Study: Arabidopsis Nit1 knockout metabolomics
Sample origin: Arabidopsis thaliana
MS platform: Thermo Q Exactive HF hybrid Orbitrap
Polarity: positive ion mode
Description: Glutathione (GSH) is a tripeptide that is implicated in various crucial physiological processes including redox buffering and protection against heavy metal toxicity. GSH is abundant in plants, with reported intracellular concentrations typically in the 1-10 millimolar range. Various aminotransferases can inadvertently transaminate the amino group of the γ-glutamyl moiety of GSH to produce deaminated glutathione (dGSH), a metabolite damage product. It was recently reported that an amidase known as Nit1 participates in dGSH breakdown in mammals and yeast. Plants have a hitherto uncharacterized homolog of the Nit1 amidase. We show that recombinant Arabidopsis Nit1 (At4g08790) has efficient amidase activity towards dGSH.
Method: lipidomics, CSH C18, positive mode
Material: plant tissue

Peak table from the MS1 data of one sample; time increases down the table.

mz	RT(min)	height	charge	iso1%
345.3004	3.00	4.3e6	1	20
1154.0047	3.00	2.8e6	3	207
711.5761	3.00	1.0e6	-	-
327.2898	3.00	9.7e5	1	24
986.6061	3.00	8.9e5	1	48
970.6107	3.00	8.4e5	1	74
611.4679	3.00	8.3e5	1	48
435.2702	3.00	8.1e5	1	20
1161.6659	3.00	7.3e5	3	115
362.3270	3.01	3.2e6	1	23
801.4779	3.01	2.7e6	1	44
796.5199	3.01	1.7e6	1	43
976.5702	3.01	1.3e6	1	34
991.5616	3.01	7.7e5	1	72
792.5191	3.02	1.0e6	1	46
284.2951	3.02	6.5e5	-	-
799.4630	3.02	7.2e5	1	48
550.3595	3.02	6.0e5	1	36
808.4749	3.03	4.4e6	1	47
810.5359	3.03	3.7e6	1	44
975.5660	3.03	2.2e6	-	-
829.5078	3.03	1.4e6	1	50
830.4568	3.03	1.2e6	1	57
973.5509	3.04	1.7e6	1	61
586.4342	3.04	1.3e6	1	15
736.4777	3.04	7.4e5	1	37
715.4036	3.04	5.8e5	-	-
780.5267	3.05	3.4e6	1	47
583.4372	3.05	3.0e6	1	45
968.5962	3.05	6.4e5	1	66
214.1056	3.05	6.0e5	-	-
745.4899	3.05	1.2e6	1	58
748.4762	3.05	5.9e5	1	55
778.5113	3.07	2.5e6	1	47
796.5517	3.07	9.1e5	1	46
599.4328	3.07	7.3e5	-	-
581.4208	3.07	7.1e5	1	45
150.3536	3.07	6.1e5	-	-
242.1209	3.07	5.1e5	-	-
491.3525	3.07	4.8e5	-	-
854.5556	3.07	4.8e5	-	-
918.6616	3.07	4.8e5	2	145
150.3574	3.07	4.3e5	-	-
600.4168	3.08	2.3e6	-	-
827.4928	3.08	1.2e6	1	44
1082.5739	3.08	7.0e5	3	157
181.1225	3.08	6.7e5	-	-
366.2644	3.08	6.5e5	-	-
258.0979	3.08	5.3e5	-	-
467.2794	3.08	4.9e5	1	36
1076.9012	3.08	3.3e6	3	170
214.0743	3.08	5.5e5	-	-
1084.2301	3.08	5.2e5	3	176
311.2373	3.09	1.9e6	1	23
214.0803	3.09	1.2e6	-	-
450.3795	3.10	1.5e6	1	27
599.4098	3.10	1.3e6	-	-
352.3943	3.10	7.6e5	-	-
607.2923	3.10	6.0e5	-	-
1005.5766	3.10	4.5e5	1	55
146.0636	3.10	4.4e5	-	-
379.2636	3.11	1.4e6	1	25
363.2688	3.11	6.1e5	1	35
415.3424	3.11	5.5e5	-	-
741.4717	3.11	4.9e5	1	49
815.4931	3.12	3.9e6	1	49
437.3422	3.12	6.5e5	1	27
810.5371	3.13	2.0e6	1	47
757.4668	3.13	5.2e5	1	52
489.2808	3.14	1.6e6	1	23
441.3945	3.14	1.2e6	1	30
131.1626	3.14	8.8e5	-	-
481.3870	3.14	6.0e5	-	-
641.4037	3.14	5.2e5	-	-
636.4487	3.14	5.0e5	-	-
811.4982	3.15	4.2e6	1	56
754.4667	3.15	1.9e6	1	46
479.2518	3.15	1.7e6	1	24
567.4208	3.15	1.3e6	1	45
788.5441	3.15	1.0e6	1	30
807.5464	3.15	9.7e5	-	-
627.4633	3.15	7.2e5	1	31
814.5572	3.15	5.0e5	-	-
655.4191	3.15	4.9e5	-	-
405.3193	3.15	4.3e5	-	-
708.5186	3.16	6.0e5	-	-
650.4636	3.16	5.1e5	-	-
770.5343	3.16	4.7e5	1	49
826.5607	3.16	4.7e6	1	53
819.5971	3.16	4.1e6	1	50
437.2669	3.16	3.6e6	1	25
485.3612	3.16	1.0e6	-	-
599.4322	3.16	8.9e5	-	-
761.4844	3.16	6.5e5	-	-
140.0684	3.16	4.3e5	-	-
444.3688	3.17	2.7e6	1	38
463.3788	3.17	5.3e5	-	-
483.2633	3.17	4.6e5	-	-
1148.6720	3.18	1.0e6	3	241
826.5207	3.19	1.1e6	1	46
844.4970	3.19	6.1e5	1	45
567.4419	3.19	4.6e5	-	-
787.4959	3.20	3.4e6	1	44
852.5765	3.20	2.5e6	1	50
359.3161	3.20	1.1e6	1	23
803.4938	3.20	5.6e5	-	-
428.7890	3.20	5.2e5	2	52
341.3057	3.20	5.1e5	-	-
782.5370	3.20	4.7e5	1	48
600.4176	3.21	3.6e6	-	-
310.3109	3.21	2.7e6	1	21
828.4941	3.21	1.8e6	-	-
822.5664	3.21	9.4e5	1	46
150.3536	3.21	6.7e5	-	-
833.4496	3.21	5.3e5	-	-
843.5236	3.21	4.5e5	-	-
150.3575	3.21	4.5e5	-	-
407.3677	3.21	4.4e5	1	41
784.5124	3.22	4.7e5	-	-
666.4717	3.22	2.5e6	1	36
301.1413	3.22	2.1e6	1	18
413.2668	3.22	1.3e6	1	33
688.4535	3.22	9.8e5	-	-
436.3427	3.22	7.0e5	-	-
722.4779	3.22	6.8e5	-	-
425.3785	3.22	4.4e5	1	30
796.5500	3.23	4.6e6	1	45
830.5554	3.23	2.2e6	1	47
973.5514	3.23	1.4e6	1	54
818.5300	3.23	1.0e6	1	55
478.3899	3.23	8.0e5	1	37
565.4049	3.23	5.9e5	1	40
433.7992	3.23	4.9e5	2	73
754.4668	3.23	4.4e5	1	37
806.4573	3.24	1.4e6	1	46
820.5500	3.24	9.9e5	-	-
975.5646	3.24	8.8e5	1	68
441.7969	3.24	7.2e5	2	67
922.5798	3.24	5.7e5	1	49
441.3734	3.24	5.1e5	-	-
410.7786	3.24	5.0e5	2	59
834.5272	3.24	4.7e5	1	55
181.1225	3.24	1.5e6	1	18
527.3378	3.24	7.8e5	-	-
778.5104	3.25	3.3e6	1	49
848.5810	3.25	1.7e6	1	51
1071.5700	3.25	1.4e6	3	199
786.5272	3.25	1.1e6	1	35
599.4331	3.25	7.9e5	-	-
190.6196	3.25	7.1e5	-	-
827.4931	3.25	6.2e5	-	-
190.6252	3.25	4.6e5	-	-
814.4843	3.26	3.1e6	1	50
812.5454	3.26	2.8e6	1	42
810.5289	3.26	1.7e6	1	46
794.5342	3.27	3.4e6	1	52
489.3135	3.27	1.6e6	1	34
822.5294	3.27	8.5e5	1	42
571.4726	3.27	5.1e5	-	-
557.4435	3.27	2.3e6	2	58
829.5091	3.27	1.9e6	1	49
285.2791	3.27	1.5e6	-	-
599.4104	3.27	1.2e6	-	-
736.5982	3.27	1.0e6	2	97
723.6327	3.27	7.7e5	-	-
604.4355	3.27	7.5e5	-	-
791.5551	3.27	7.3e5	1	55
970.6106	3.27	7.0e5	1	62
249.2579	3.27	6.5e5	-	-
549.4557	3.27	5.8e5	-	-
821.5531	3.27	5.7e5	-	-
771.5015	3.27	4.8e5	-	-
770.4972	3.27	4.8e5	-	-
565.4301	3.27	4.8e5	-	-
773.5203	3.28	4.8e6	1	46
780.5252	3.28	4.2e6	1	54
365.3238	3.28	1.8e6	1	23
682.4663	3.28	1.4e6	1	37
757.4662	3.28	1.4e6	-	-
755.5086	3.28	6.7e5	1	62
660.4612	3.28	5.8e5	-	-
776.5081	3.29	2.3e6	1	47
589.4105	3.29	2.1e6	1	39
772.5122	3.29	9.7e5	-	-
758.4724	3.29	1.6e6	1	75
787.4967	3.29	1.5e6	-	-
790.5586	3.29	1.5e6	-	-
856.5716	3.29	1.2e6	1	60
140.0684	3.29	1.2e6	-	-
335.2586	3.29	1.1e6	1	18
627.4629	3.29	1.1e6	-	-
304.2639	3.29	1.1e6	-	-
629.4026	3.29	1.0e6	-	-
420.2904	3.29	7.7e5	-	-
744.5183	3.29	7.5e5	-	-
770.5351	3.29	7.1e5	1	52
801.5773	3.29	6.1e5	-	-
798.5663	3.30	1.9e6	1	53
609.4520	3.30	7.1e5	1	35
336.3264	3.31	1.5e6	-	-
